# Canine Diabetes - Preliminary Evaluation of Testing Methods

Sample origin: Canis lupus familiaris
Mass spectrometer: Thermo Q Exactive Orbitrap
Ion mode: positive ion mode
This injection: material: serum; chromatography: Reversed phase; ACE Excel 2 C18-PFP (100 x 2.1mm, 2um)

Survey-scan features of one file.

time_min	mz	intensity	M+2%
9.05	380.263	1.8e5	-
9.06	132.081	9.4e5	-
9.06	89.507	1.3e6	-
9.07	202.122	7.0e5	-
9.07	82.022	6.7e5	-
9.09	279.158	1.8e5	-
9.09	88.076	2.7e5	-
9.09	79.018	2.6e5	-
9.09	83.517	2.2e5	-
9.10	363.236	1.7e5	-
9.11	208.096	3.1e5	-
9.12	89.507	1.3e6	-
9.12	187.086	2.9e5	-
9.12	90.507	2.3e5	-
9.13	83.517	2.3e5	-
9.14	82.022	6.0e5	-
9.14	329.156	2.6e5	-
9.15	79.018	2.4e5	-
9.15	233.091	5.7e5	-
9.15	73.532	1.7e5	-
9.15	82.022	6.7e5	-
9.16	83.517	2.2e5	-
9.16	182.081	1.7e5	-
9.17	221.128	3.2e5	-
9.18	177.127	2.7e5	-
9.18	99.014	2.3e5	-
9.18	199.130	1.7e5	-
9.19	102.007	3.0e5	-
9.20	184.057	3.7e5	-
9.20	82.022	5.7e5	-
9.20	83.517	2.2e5	-
9.20	202.143	4.6e5	-
9.21	90.507	2.7e5	-
9.21	79.018	2.9e5	-
9.21	84.064	3.0e5	-
9.22	171.101	9.0e5	-
9.22	189.112	5.3e5	-
9.22	175.573	4.6e5	-
9.22	125.096	2.0e5	-
9.23	480.277	2.5e5	-
9.24	130.065	2.0e5	-
9.24	88.076	2.7e5	-
9.24	143.031	2.1e5	-
9.25	152.036	3.1e5	-
9.25	83.517	2.3e5	-
9.25	82.022	5.7e5	-
9.25	102.007	2.8e5	-
9.25	90.507	2.5e5	-
9.26	82.022	5.9e5	-
9.26	242.047	1.7e5	-
9.27	82.022	6.2e5	-
9.29	279.120	2.8e5	-
9.30	74.060	4.3e5	-
9.30	83.517	2.0e5	-
9.31	95.044	2.4e5	-
9.31	90.507	2.3e5	-
9.31	99.014	2.5e5	-
9.32	84.064	3.0e5	-
9.32	183.078	9.4e5	-
9.33	79.018	2.4e5	-
9.33	102.061	3.3e5	-
9.34	82.022	5.8e5	-
9.34	208.154	9.1e5	-
9.34	236.185	2.5e5	-
9.35	131.106	5.0e5	-
9.35	73.065	1.9e5	-
9.35	101.060	1.2e6	-
9.35	156.067	2.5e5	-
9.36	220.100	6.6e5	5
9.36	82.022	5.8e5	-
9.36	102.007	2.8e5	-
9.36	88.076	2.7e5	-
9.36	220.136	2.6e5	-
9.36	170.553	2.0e5	-
9.37	82.022	6.2e5	-
9.39	82.022	6.0e5	-
9.39	82.537	3.3e5	-
9.39	83.517	2.3e5	-
9.40	102.007	2.7e5	-
9.40	251.161	2.3e5	-
9.40	251.125	1.7e5	-
9.41	82.022	6.1e5	-
9.41	83.517	2.5e5	-
9.42	82.537	3.3e5	-
9.42	84.064	2.9e5	-
9.43	79.018	2.5e5	-
9.44	83.517	1.9e5	-
9.44	267.120	2.4e5	-
9.45	82.022	5.8e5	-
9.45	88.076	2.7e5	-
9.45	216.159	3.8e5	-
9.45	198.148	2.3e5	-
9.45	83.517	2.1e5	-
9.46	82.537	3.4e5	-
9.46	384.294	1.9e5	-
9.46	389.250	1.6e5	-
9.47	345.226	4.2e5	-
9.47	212.603	1.7e5	-
9.47	77.999	1.7e5	-
9.48	239.125	2.6e5	-
9.49	82.537	3.4e5	-
9.50	327.216	2.6e5	-
9.50	367.208	1.7e5	-
9.51	84.064	3.1e5	-
9.52	82.022	5.9e5	-
9.52	90.507	3.2e5	-
9.54	84.064	3.3e5	-
9.54	218.211	3.4e5	-
9.55	102.006	2.8e5	-
9.55	194.081	4.4e5	-
9.55	90.507	3.2e5	-
9.55	196.144	1.8e5	-
9.56	82.022	6.0e5	-
9.56	95.044	2.7e5	-
9.58	83.517	2.3e5	-
9.58	90.507	3.1e5	-
9.59	200.070	9.2e5	-
9.59	214.086	6.9e5	-
9.61	82.022	6.0e5	-
9.61	82.537	3.4e5	-
9.62	90.507	3.2e5	-
9.63	345.226	2.2e5	-
9.64	82.022	6.7e5	-
9.64	102.006	3.3e5	-
9.64	73.532	1.7e5	-
9.65	74.060	5.1e5	-
9.66	79.018	2.4e5	-
9.66	90.507	3.3e5	-
9.67	83.517	2.2e5	-
9.69	82.022	5.9e5	-
9.69	295.151	3.4e5	-
9.70	255.156	2.7e5	-
9.70	79.018	2.5e5	-
9.71	82.537	3.2e5	-
9.71	233.174	2.7e5	-
9.71	102.006	2.8e5	-
9.73	82.022	6.1e5	-
9.73	90.507	3.5e5	-
9.73	95.044	2.7e5	-
9.74	102.006	3.0e5	-
9.76	233.078	1.2e6	-
9.76	135.080	2.2e5	-
9.76	79.018	2.2e5	-
9.76	211.096	2.2e5	-
9.76	149.059	2.1e5	-
9.76	141.127	1.8e5	-
9.77	99.014	2.2e5	-
9.78	82.022	5.8e5	-
9.78	83.517	2.3e5	-
9.79	82.022	6.2e5	-
9.80	90.507	3.4e5	-
9.81	82.022	6.0e5	-
9.81	295.151	2.1e5	-
9.83	102.006	2.8e5	-
9.84	82.022	6.1e5	-
9.84	83.517	2.1e5	-
9.85	162.067	3.3e5	-
9.86	130.065	7.0e5	-
9.86	148.539	2.3e5	-
9.87	171.138	1.8e5	-
9.87	367.208	1.9e5	-
9.88	327.215	2.3e5	-
9.88	363.215	2.1e5	-
9.88	216.159	1.9e5	-
9.89	102.061	2.8e5	-
9.90	90.507	3.9e5	-
9.90	102.007	2.9e5	-
9.90	231.076	9.8e5	-
9.90	442.336	2.0e5	-
9.91	82.537	3.1e5	-
9.91	99.014	2.2e5	-
9.91	79.018	2.2e5	-
9.92	140.068	1.1e6	-
9.92	153.554	8.7e5	-
9.92	209.117	5.1e5	-
9.92	84.064	3.6e5	-
9.92	152.054	3.4e5	-
9.92	167.106	2.0e5	-
9.92	123.080	2.6e5	-
9.93	223.169	3.9e5	-
9.93	327.215	2.4e5	-
9.93	215.127	1.8e5	-
9.94	102.061	2.8e5	-
9.94	90.507	4.2e5	-
9.95	89.507	1.3e6	-
9.96	207.101	7.7e5	-
9.96	82.022	5.7e5	-
9.96	79.018	2.2e5	-
9.97	222.146	3.0e5	-
9.97	102.007	2.8e5	-
9.98	89.507	1.2e6	-
9.98	90.507	3.6e5	-
9.98	127.112	1.7e5	-
9.99	216.159	5.6e5	-
9.99	279.156	2.2e5	-
10.00	200.164	4.3e5	-
10.00	361.106	2.1e5	-
10.00	111.541	7.9e5	-
10.00	366.085	2.6e5	-
10.00	326.096	2.3e5	-
